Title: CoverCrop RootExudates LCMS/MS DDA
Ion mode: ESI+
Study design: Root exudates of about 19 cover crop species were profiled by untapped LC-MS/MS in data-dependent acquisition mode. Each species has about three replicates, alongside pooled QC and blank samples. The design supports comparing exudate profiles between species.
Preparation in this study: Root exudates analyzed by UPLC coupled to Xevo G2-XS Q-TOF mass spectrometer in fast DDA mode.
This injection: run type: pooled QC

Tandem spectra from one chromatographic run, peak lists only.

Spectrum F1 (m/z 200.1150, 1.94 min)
142.102   1.000
182.138   0.706
142.111   0.607
140.086   0.395
140.094   0.286
98.097   0.270
182.015   0.222
138.081   0.198
114.072   0.186
79.056   0.159
143.103   0.134
137.022   0.128
89.945   0.123
117.932   0.107

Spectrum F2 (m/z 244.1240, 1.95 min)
97.028   1.000
144.066   0.785
96.046   0.505
115.041   0.384
97.035   0.360
81.035   0.309
145.070   0.273
114.091   0.217
127.041   0.171
112.121   0.162
70.068   0.142
162.077   0.131
69.035   0.121
226.151   0.115

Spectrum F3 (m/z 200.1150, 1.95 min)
142.104   1.000
98.097   0.540
182.137   0.526
140.091   0.204
140.084   0.151
114.076   0.082
154.105   0.074
79.056   0.065
117.936   0.065
70.069   0.061
93.979   0.059
96.942   0.055
114.093   0.055
124.091   0.055

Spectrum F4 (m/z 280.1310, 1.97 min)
134.063   1.000
235.147   0.644
202.050   0.568
235.156   0.242
201.048   0.193
235.137   0.174
173.039   0.121
133.064   0.112
176.064   0.103
203.058   0.097
202.061   0.096
175.090   0.068
176.071   0.067
183.039   0.063

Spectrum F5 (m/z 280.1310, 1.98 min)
202.049   1.000
235.146   0.987
134.061   0.685
201.050   0.597
201.042   0.200
134.071   0.134
147.045   0.134
107.049   0.110
148.073   0.091
176.072   0.083
116.050   0.074
105.077   0.073
131.084   0.071
105.066   0.062

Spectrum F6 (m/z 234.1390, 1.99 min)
101.058   1.000
98.098   0.923
174.150   0.424
172.117   0.306
174.117   0.268
157.089   0.216
96.080   0.212
128.119   0.201
156.136   0.200
105.071   0.189
114.090   0.186
70.066   0.168
156.145   0.160
150.970   0.159

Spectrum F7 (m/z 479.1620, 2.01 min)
138.056   1.000
204.085   0.329
168.070   0.227
126.056   0.165
216.129   0.120
139.058   0.102
172.048   0.099
202.028   0.099
149.071   0.091
109.029   0.081
351.060   0.078
152.111   0.073
197.084   0.070
258.142   0.070

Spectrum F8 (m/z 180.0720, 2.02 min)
134.099   1.000
164.074   0.731
106.065   0.287
107.076   0.273
134.088   0.204
165.081   0.180
135.103   0.151
123.064   0.147
79.058   0.143
135.094   0.138
151.069   0.101
77.040   0.099
165.056   0.093
105.033   0.091

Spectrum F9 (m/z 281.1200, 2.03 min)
134.060   1.000
235.144   0.617
136.066   0.145
176.076   0.108
107.050   0.084
136.058   0.066
133.063   0.063
148.075   0.054
236.153   0.054
143.058   0.044
147.048   0.044
176.065   0.044

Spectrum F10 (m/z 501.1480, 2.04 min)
429.148   1.000
298.088   0.743
411.132   0.300
352.124   0.292
429.167   0.269
430.147   0.174
283.161   0.170
152.046   0.154
166.099   0.130
363.092   0.126
459.190   0.126
178.048   0.123
256.123   0.123
373.965   0.123

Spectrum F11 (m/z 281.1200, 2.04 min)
134.060   1.000
235.144   0.715
136.061   0.207
176.069   0.202
107.049   0.175
236.150   0.087
136.071   0.077
236.162   0.060
105.070   0.057
133.064   0.053
106.069   0.050
123.095   0.048
135.066   0.046
149.083   0.046

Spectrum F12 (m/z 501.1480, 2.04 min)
429.149   1.000
226.078   0.785
298.081   0.508
298.102   0.399
226.065   0.392
181.085   0.218
262.049   0.203
412.160   0.177
381.122   0.148
227.081   0.137
243.072   0.137
257.021   0.122
393.114   0.111
244.074   0.103

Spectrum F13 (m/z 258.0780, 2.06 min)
160.070   1.000
160.078   0.469
114.066   0.441
114.090   0.437
96.083   0.161
115.094   0.061
161.078   0.060
97.070   0.057
101.031   0.057
125.076   0.057
195.057   0.057
79.059   0.055
172.133   0.055
117.062   0.053

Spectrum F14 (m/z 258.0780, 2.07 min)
160.074   1.000
114.091   0.226
114.066   0.144
114.059   0.096
114.073   0.086
114.098   0.068
115.098   0.064
99.045   0.063

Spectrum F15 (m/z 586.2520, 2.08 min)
244.153   1.000
568.257   0.994
569.258   0.231
406.206   0.188
569.283   0.176
244.168   0.166
305.095   0.138
226.147   0.108
195.063   0.104
159.035   0.090
341.030   0.084
343.058   0.082
248.108   0.080
159.027   0.078

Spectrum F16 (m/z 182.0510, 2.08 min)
97.971   1.000
91.054   0.274
100.935   0.234
119.047   0.226
123.097   0.217
136.073   0.192
92.059   0.183
91.061   0.169
119.061   0.165
124.079   0.137
119.068   0.134
121.082   0.123
56.942   0.110
100.966   0.103

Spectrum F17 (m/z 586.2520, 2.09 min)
568.260   1.000
244.153   0.563
244.171   0.231
569.260   0.134
231.074   0.123
413.144   0.094
361.129   0.061
127.044   0.051
191.094   0.051
114.061   0.046
245.156   0.045
406.227   0.041
311.079   0.040

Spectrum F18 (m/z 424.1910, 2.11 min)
244.156   1.000
406.209   0.515
245.161   0.141
226.144   0.068
407.211   0.054
245.151   0.052

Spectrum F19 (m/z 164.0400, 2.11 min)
91.055   1.000
103.056   0.217
120.081   0.151
118.067   0.146
121.050   0.119
77.042   0.117
119.046   0.113
109.065   0.102
95.052   0.096
117.060   0.094
131.079   0.094
94.041   0.087
121.077   0.079
92.063   0.070

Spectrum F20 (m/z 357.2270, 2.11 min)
158.118   1.000
159.122   0.169
114.088   0.123
182.068   0.123
252.056   0.114
164.110   0.110
177.113   0.110
100.113   0.109
172.102   0.104
199.000   0.097
340.257   0.087
184.045   0.085
110.070   0.080
196.176   0.080

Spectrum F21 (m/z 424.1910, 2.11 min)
244.155   1.000
406.208   0.426
245.159   0.123
407.216   0.077
226.139   0.053

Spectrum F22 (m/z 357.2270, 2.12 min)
158.119   1.000
76.038   0.150
196.143   0.131
200.145   0.122
203.121   0.098
218.087   0.098
130.052   0.094
210.095   0.092
322.253   0.085
153.029   0.083
340.258   0.083
114.094   0.081
254.975   0.081
214.209   0.079

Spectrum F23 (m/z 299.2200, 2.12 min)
100.112   1.000
200.153   0.300
200.142   0.260
182.134   0.199
83.085   0.140
182.145   0.083
201.150   0.063
116.110   0.042

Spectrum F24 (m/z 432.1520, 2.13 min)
120.081   1.000
120.092   0.255
146.064   0.220
233.163   0.143
121.090   0.137
136.079   0.111
294.980   0.101
415.112   0.089
214.139   0.088
214.151   0.087
258.070   0.078
103.057   0.076
206.090   0.075
281.155   0.070

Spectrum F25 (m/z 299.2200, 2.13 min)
100.114   1.000
200.143   0.329
182.134   0.213
83.086   0.123
142.103   0.088
200.157   0.061
192.088   0.061
101.119   0.051

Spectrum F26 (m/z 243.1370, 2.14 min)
96.049   1.000
96.080   0.678
130.060   0.662
96.042   0.593
144.064   0.564
58.067   0.478
79.060   0.441
148.069   0.349
226.154   0.347
121.081   0.302
155.073   0.302
83.087   0.290
81.031   0.274
180.090   0.262

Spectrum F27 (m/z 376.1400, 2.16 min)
201.124   1.000
141.106   0.330
201.133   0.294
102.055   0.177
156.099   0.177
141.111   0.173
259.107   0.155
130.047   0.147
127.081   0.145
238.090   0.142
110.076   0.134
133.105   0.099
132.071   0.091
173.138   0.091

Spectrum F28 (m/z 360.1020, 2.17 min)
224.070   1.000
241.072   0.110
225.070   0.109
225.083   0.085
195.067   0.081
196.081   0.070
242.085   0.062
155.065   0.056
242.076   0.043

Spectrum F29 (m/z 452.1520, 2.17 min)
258.135   1.000
434.163   0.402
276.147   0.249
435.161   0.198
176.055   0.101
244.153   0.092
131.040   0.090
309.129   0.083
259.149   0.081
109.036   0.074
206.090   0.074
152.114   0.070
119.026   0.067
176.073   0.061

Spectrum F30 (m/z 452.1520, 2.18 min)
258.132   1.000
258.146   0.605
434.166   0.444
434.149   0.255
276.146   0.227
176.052   0.175
176.062   0.128
314.076   0.120
435.180   0.090
292.112   0.083
434.193   0.083
131.028   0.079
97.035   0.071
113.064   0.071

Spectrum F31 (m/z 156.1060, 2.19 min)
130.067   1.000
111.044   0.723
111.050   0.290
129.066   0.131
128.061   0.121
116.050   0.121
83.010   0.113
98.010   0.091
117.041   0.091
83.087   0.086
140.043   0.086
139.087   0.073
109.036   0.068
93.035   0.063

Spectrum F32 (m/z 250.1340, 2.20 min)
101.063   1.000
156.138   0.315
101.056   0.204
168.044   0.199
98.093   0.197
190.942   0.197
81.049   0.187
108.047   0.184
95.079   0.159
121.032   0.159
146.098   0.159
188.129   0.156
117.071   0.153
140.075   0.148

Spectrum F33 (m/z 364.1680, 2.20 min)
214.144   1.000
196.134   0.205
346.200   0.134
215.154   0.117
196.141   0.094
232.151   0.067
232.164   0.059
346.177   0.056
178.093   0.054
307.052   0.051
83.056   0.041

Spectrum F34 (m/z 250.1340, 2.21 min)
101.061   1.000
98.100   0.483
168.036   0.313
174.157   0.262
156.141   0.220
191.103   0.213
102.070   0.188
144.045   0.164
162.131   0.157
168.025   0.157
98.104   0.155
145.064   0.154
124.038   0.149
169.035   0.139

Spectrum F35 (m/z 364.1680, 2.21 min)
214.145   1.000
346.190   0.254
196.130   0.158
196.142   0.149
132.064   0.130
114.057   0.094
232.156   0.090
215.152   0.078
364.168   0.067
112.107   0.056
179.886   0.054
217.119   0.049
262.128   0.049
188.076   0.048

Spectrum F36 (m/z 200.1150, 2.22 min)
142.104   1.000
98.097   0.438
182.135   0.349
140.088   0.252
114.073   0.095
100.058   0.057
143.110   0.044

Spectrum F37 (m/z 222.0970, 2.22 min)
120.090   1.000
116.022   0.994
133.027   0.967
205.014   0.847
133.033   0.762
149.066   0.712
121.081   0.620
136.075   0.599
205.156   0.565
160.109   0.552
103.054   0.550
130.062   0.540
163.105   0.528
189.074   0.528

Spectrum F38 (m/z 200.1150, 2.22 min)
142.103   1.000
98.097   0.492
182.136   0.374
140.088   0.265
114.072   0.073
100.056   0.050
143.108   0.043

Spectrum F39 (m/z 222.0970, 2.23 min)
108.080   1.000
133.026   0.957
81.058   0.824
103.051   0.813
163.100   0.736
115.054   0.681
95.051   0.572
147.102   0.506
134.104   0.496
120.083   0.473
148.061   0.462
91.052   0.451
145.092   0.418
176.102   0.418

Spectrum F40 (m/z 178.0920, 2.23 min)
134.101   1.000
121.090   0.908
120.085   0.302
135.107   0.298
108.084   0.274
91.059   0.266
136.079   0.255
145.085   0.213
96.965   0.188
107.070   0.183
96.939   0.160
117.055   0.143
108.092   0.138
131.052   0.137

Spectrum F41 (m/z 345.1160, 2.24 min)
118.067   1.000
120.081   0.642
136.077   0.539
165.056   0.533
91.054   0.448
147.045   0.224
123.044   0.218
119.046   0.164
182.085   0.139
103.060   0.130
91.061   0.094
103.053   0.093
148.052   0.082
119.068   0.072

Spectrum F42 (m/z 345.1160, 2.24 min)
118.066   1.000
136.078   0.550
165.054   0.443
120.083   0.418
91.055   0.213
136.071   0.203
119.047   0.119
182.080   0.115
123.042   0.091
147.048   0.086
119.055   0.081
119.067   0.081
214.150   0.078
103.054   0.058

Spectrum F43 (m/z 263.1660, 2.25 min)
222.126   1.000
174.151   0.439
222.136   0.434
98.097   0.365
156.138   0.297
130.084   0.207
114.092   0.150
72.046   0.139
223.136   0.096
112.111   0.061
81.073   0.060
130.054   0.050
113.122   0.048
175.156   0.047

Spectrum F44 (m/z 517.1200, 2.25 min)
260.208   1.000
300.129   0.718
241.094   0.698
155.084   0.604
458.190   0.510
95.053   0.500
499.136   0.448
318.171   0.396
508.937   0.385
305.998   0.323
225.128   0.292
295.058   0.292
320.671   0.292
368.093   0.292

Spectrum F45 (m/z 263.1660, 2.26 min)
222.127   1.000
98.098   0.414
130.087   0.317
174.150   0.258
156.138   0.219
72.046   0.164
114.092   0.127
156.144   0.097
130.094   0.082
113.119   0.076
223.132   0.071
135.125   0.054
156.152   0.050
116.108   0.050

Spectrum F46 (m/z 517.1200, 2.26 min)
203.052   1.000
182.084   0.952
401.982   0.726
384.248   0.714
318.165   0.572
351.033   0.500
445.115   0.500
215.114   0.476
320.172   0.476
314.062   0.429
394.251   0.429
244.126   0.417
404.130   0.417
193.102   0.381

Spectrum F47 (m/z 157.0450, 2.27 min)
130.066   1.000
103.058   0.272
129.057   0.096
77.042   0.070
111.041   0.052
111.047   0.046
140.051   0.045
103.049   0.040

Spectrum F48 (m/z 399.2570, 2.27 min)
200.147   1.000
182.139   0.203
201.149   0.153
142.105   0.070

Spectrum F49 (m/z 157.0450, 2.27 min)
130.065   1.000
130.072   0.291
103.055   0.117
111.046   0.110
128.048   0.102
131.073   0.099
129.058   0.084
140.051   0.058
103.062   0.049
90.054   0.045
103.050   0.044
72.985   0.042
102.043   0.042

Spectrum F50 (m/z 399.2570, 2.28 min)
200.146   1.000
182.136   0.212
201.151   0.109
142.101   0.059

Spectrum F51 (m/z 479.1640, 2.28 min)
138.055   1.000
168.065   0.307
186.077   0.266
204.087   0.217
126.056   0.151
144.066   0.134

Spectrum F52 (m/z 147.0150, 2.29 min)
91.053   1.000
65.038   0.258
119.049   0.188
103.055   0.116
92.058   0.090
93.041   0.085
118.064   0.074
93.057   0.069
118.047   0.069
129.059   0.069
132.079   0.066
131.062   0.060
119.042   0.049
118.034   0.048

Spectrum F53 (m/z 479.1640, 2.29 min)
138.055   1.000
168.066   0.347
186.076   0.260
204.086   0.215
144.067   0.148
126.056   0.128

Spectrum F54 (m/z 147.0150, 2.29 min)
91.055   1.000
119.052   0.314
65.040   0.192
103.057   0.097
92.061   0.067
78.038   0.053
92.054   0.053

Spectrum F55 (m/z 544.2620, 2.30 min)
182.082   1.000
200.146   0.842
165.057   0.222
164.072   0.205
118.064   0.121
136.077   0.083
120.080   0.065
183.086   0.063

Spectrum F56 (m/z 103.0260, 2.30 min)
77.039   1.000
50.015   0.129
78.041   0.081
51.029   0.077
62.019   0.075
61.008   0.044

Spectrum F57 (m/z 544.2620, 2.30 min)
182.082   1.000
200.146   0.758
165.055   0.224
164.072   0.135
182.137   0.067
118.066   0.065
201.151   0.057
136.077   0.056
183.085   0.054
120.080   0.050

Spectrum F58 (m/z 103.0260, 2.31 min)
77.039   1.000

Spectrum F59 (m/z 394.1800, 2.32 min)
244.155   1.000
376.198   0.159
245.160   0.113
226.142   0.104

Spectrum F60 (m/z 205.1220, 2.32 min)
124.042   1.000
98.098   0.666
98.105   0.334
130.086   0.251
131.078   0.183
160.069   0.163
162.048   0.154
72.044   0.153
145.094   0.146
160.077   0.139
116.114   0.134
162.092   0.134
176.071   0.134
94.998   0.131

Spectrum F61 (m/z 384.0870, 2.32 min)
252.074   1.000
234.064   0.121
162.078   0.114
136.062   0.068
188.059   0.062
253.077   0.050
192.050   0.049
206.066   0.045

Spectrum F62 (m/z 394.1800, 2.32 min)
244.155   1.000
226.147   0.163
376.197   0.140
245.161   0.095

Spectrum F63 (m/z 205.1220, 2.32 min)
124.039   1.000
98.101   0.690
98.096   0.383
116.109   0.266
106.032   0.207
149.072   0.166
91.055   0.154
162.103   0.151
145.083   0.148
98.110   0.147
108.047   0.138
160.104   0.131
99.105   0.102
131.075   0.102

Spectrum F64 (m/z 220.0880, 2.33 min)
124.077   1.000
98.025   0.320
95.050   0.282
90.058   0.209
90.053   0.201
85.064   0.160
142.086   0.152
67.054   0.145
70.032   0.140
72.043   0.073
113.064   0.063
72.051   0.058
113.058   0.057
160.109   0.054

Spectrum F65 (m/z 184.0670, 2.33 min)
124.077   1.000
84.960   0.533
95.052   0.322
125.083   0.214
98.105   0.214
78.047   0.199
96.083   0.199
79.054   0.167
79.059   0.161
81.067   0.146
138.088   0.146
67.060   0.135
97.063   0.135
67.053   0.123

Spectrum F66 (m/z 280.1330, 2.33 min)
202.050   1.000
201.046   0.966
136.063   0.440
134.060   0.429
121.043   0.417
123.072   0.417
203.058   0.309
138.070   0.303
136.076   0.292
176.117   0.286
162.126   0.280
181.054   0.280
192.154   0.269
162.037   0.265

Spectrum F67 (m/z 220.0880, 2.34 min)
124.077   1.000
90.057   0.515
98.023   0.412
70.029   0.269
142.085   0.259
72.045   0.236
95.055   0.220
113.060   0.218
67.057   0.170
85.067   0.166
120.079   0.152
103.052   0.144
95.048   0.136
98.029   0.124

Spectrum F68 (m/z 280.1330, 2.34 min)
202.051   1.000
201.053   0.295
235.160   0.188
203.057   0.143
134.065   0.137
99.046   0.131
263.147   0.121
174.091   0.119
76.046   0.113
220.061   0.102
192.110   0.090
174.056   0.088
130.064   0.086
153.106   0.084

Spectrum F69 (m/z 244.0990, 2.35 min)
148.072   1.000
130.061   0.665
88.040   0.263
97.065   0.237
226.120   0.171
112.052   0.159
121.078   0.137
226.129   0.078
100.115   0.078
208.113   0.069
136.093   0.065
69.071   0.059
114.090   0.058
149.076   0.048

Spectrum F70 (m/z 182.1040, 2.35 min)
91.054   1.000
95.051   0.330
119.051   0.304
138.071   0.288
136.079   0.263
77.042   0.242
108.067   0.232
107.061   0.228
146.071   0.203
97.965   0.197
154.070   0.176
100.934   0.173
70.960   0.125
126.071   0.125

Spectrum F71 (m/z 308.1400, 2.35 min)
101.024   1.000
159.069   0.309
159.062   0.218
141.051   0.113
187.007   0.099
68.054   0.089
73.028   0.079
159.079   0.063
291.169   0.058
140.020   0.056
201.041   0.052
70.068   0.049
120.082   0.048
97.066   0.044

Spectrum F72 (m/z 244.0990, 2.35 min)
148.072   1.000
130.061   0.606
88.041   0.326
226.122   0.173
97.065   0.167
112.049   0.117
121.076   0.077
136.091   0.053
208.109   0.053
88.049   0.050
112.056   0.048
69.070   0.041

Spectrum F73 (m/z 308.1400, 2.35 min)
101.024   1.000
159.064   0.406
159.073   0.284
141.052   0.135
146.119   0.101
160.073   0.068
125.108   0.060
102.031   0.056
186.020   0.056
156.139   0.055
233.067   0.054
151.076   0.052
207.088   0.052
100.116   0.051

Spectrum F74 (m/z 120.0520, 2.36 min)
77.040   1.000
103.055   0.884
103.050   0.325
91.054   0.290
118.067   0.128
104.066   0.115
91.062   0.114
80.054   0.091
102.048   0.087
106.057   0.069
79.059   0.061
79.054   0.058
94.066   0.058
92.056   0.052

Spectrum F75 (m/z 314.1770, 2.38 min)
144.066   1.000
167.007   0.217
74.061   0.193
168.079   0.182
271.103   0.179
235.146   0.176
98.063   0.173
114.092   0.173
255.045   0.156
197.126   0.134
122.059   0.131
138.126   0.128
151.017   0.125
191.099   0.119

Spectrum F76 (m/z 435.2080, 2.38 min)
372.153   1.000
216.120   0.967
255.112   0.767
316.093   0.767
174.151   0.740
230.098   0.740
235.155   0.602
274.161   0.602
418.143   0.602
418.202   0.602
300.113   0.589
262.166   0.548
200.145   0.534
399.202   0.520

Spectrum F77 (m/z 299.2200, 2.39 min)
100.114   1.000
200.147   0.320
83.086   0.286
182.136   0.263
95.052   0.092
179.097   0.076
142.094   0.075
135.084   0.073
99.055   0.069
181.141   0.058
86.059   0.057
77.039   0.055
153.090   0.053
201.101   0.051

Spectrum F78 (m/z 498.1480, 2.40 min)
369.127   1.000
323.129   0.267
351.113   0.244
229.161   0.127
370.124   0.127
409.215   0.119
131.089   0.115
215.119   0.103
419.091   0.092
234.108   0.088
138.132   0.082
318.092   0.082
109.033   0.074
297.105   0.074

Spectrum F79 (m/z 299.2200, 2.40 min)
100.112   1.000
200.143   0.485
157.081   0.245
185.073   0.225
198.091   0.220
200.162   0.206
200.153   0.203
109.070   0.175
100.119   0.172
83.091   0.172
83.084   0.164
145.084   0.147
71.054   0.138
93.074   0.138

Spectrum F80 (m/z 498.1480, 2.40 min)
369.133   1.000
351.125   0.525
323.123   0.523
369.115   0.338
320.181   0.238
452.170   0.205
240.110   0.194
298.089   0.189
488.695   0.179
298.103   0.177
244.160   0.168
427.189   0.161
296.096   0.157
362.134   0.150

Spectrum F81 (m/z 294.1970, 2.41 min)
100.112   1.000
100.118   0.278
137.060   0.084
83.092   0.082
127.076   0.077
83.086   0.077
95.025   0.076
192.034   0.072
159.096   0.071
83.081   0.064
178.083   0.064
150.024   0.057
188.118   0.055
212.953   0.055

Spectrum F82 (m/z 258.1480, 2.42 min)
114.092   1.000
96.080   0.182
156.007   0.151
96.087   0.130
242.129   0.102
120.074   0.099
115.098   0.095
138.109   0.095
176.049   0.091
200.002   0.084
91.055   0.081
214.052   0.073
111.045   0.070
128.080   0.070

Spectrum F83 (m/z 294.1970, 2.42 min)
100.110   1.000
83.088   0.269
137.061   0.175
149.074   0.111
235.111   0.111
135.056   0.097
236.102   0.092
101.115   0.088
173.122   0.084
244.143   0.084
104.065   0.083
167.094   0.081
192.101   0.079
81.071   0.078

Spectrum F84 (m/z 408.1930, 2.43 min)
244.156   1.000
245.113   0.153
350.208   0.140
308.126   0.095
391.225   0.088
262.165   0.084
245.157   0.082
408.196   0.074
391.206   0.073
119.052   0.071
390.210   0.067
81.079   0.063
237.124   0.063
263.181   0.061

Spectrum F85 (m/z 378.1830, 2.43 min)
232.156   1.000
256.099   0.141
202.121   0.083
171.102   0.082
150.079   0.079
129.050   0.071
256.084   0.067
140.153   0.066
99.050   0.049
177.133   0.048
133.050   0.046
148.075   0.046
186.082   0.045
279.086   0.044

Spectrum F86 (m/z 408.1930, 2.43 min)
244.152   1.000
244.163   0.644
408.198   0.230
226.149   0.215
390.220   0.201
245.160   0.184
262.166   0.134
211.073   0.083
174.150   0.082
372.205   0.081
227.151   0.076
237.132   0.072
321.128   0.069
228.166   0.066

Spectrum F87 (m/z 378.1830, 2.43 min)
232.156   1.000
306.152   0.112
85.029   0.093
279.094   0.090
142.120   0.085
202.107   0.083
132.066   0.077
87.054   0.074
199.095   0.070
136.048   0.069
123.096   0.058
303.047   0.055
180.087   0.054
175.155   0.052

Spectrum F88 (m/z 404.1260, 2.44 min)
287.121   1.000
333.117   0.730
253.085   0.643
287.109   0.570
242.097   0.562
225.142   0.482
222.085   0.460
198.155   0.431
244.971   0.328
389.019   0.328
319.142   0.321
177.101   0.314
303.102   0.307
276.139   0.299

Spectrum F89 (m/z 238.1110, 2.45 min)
176.109   1.000
194.121   0.252
146.098   0.178
194.131   0.176
137.085   0.124
120.078   0.107
151.099   0.105
178.120   0.098
177.107   0.093
174.063   0.082
179.125   0.082
174.099   0.082
127.037   0.080
137.079   0.079

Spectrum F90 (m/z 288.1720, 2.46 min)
175.123   1.000
116.069   0.406
175.116   0.294
112.087   0.242
158.098   0.233
188.044   0.199
70.066   0.190
243.111   0.154
189.091   0.148
158.092   0.147
127.964   0.146
156.112   0.145
158.064   0.130
192.144   0.130

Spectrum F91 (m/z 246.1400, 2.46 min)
228.162   1.000
99.043   0.490
128.073   0.414
159.102   0.274
183.015   0.233
229.138   0.200
100.078   0.193
165.077   0.191
128.083   0.188
168.072   0.182
146.082   0.179
98.095   0.176
99.051   0.163
114.090   0.148
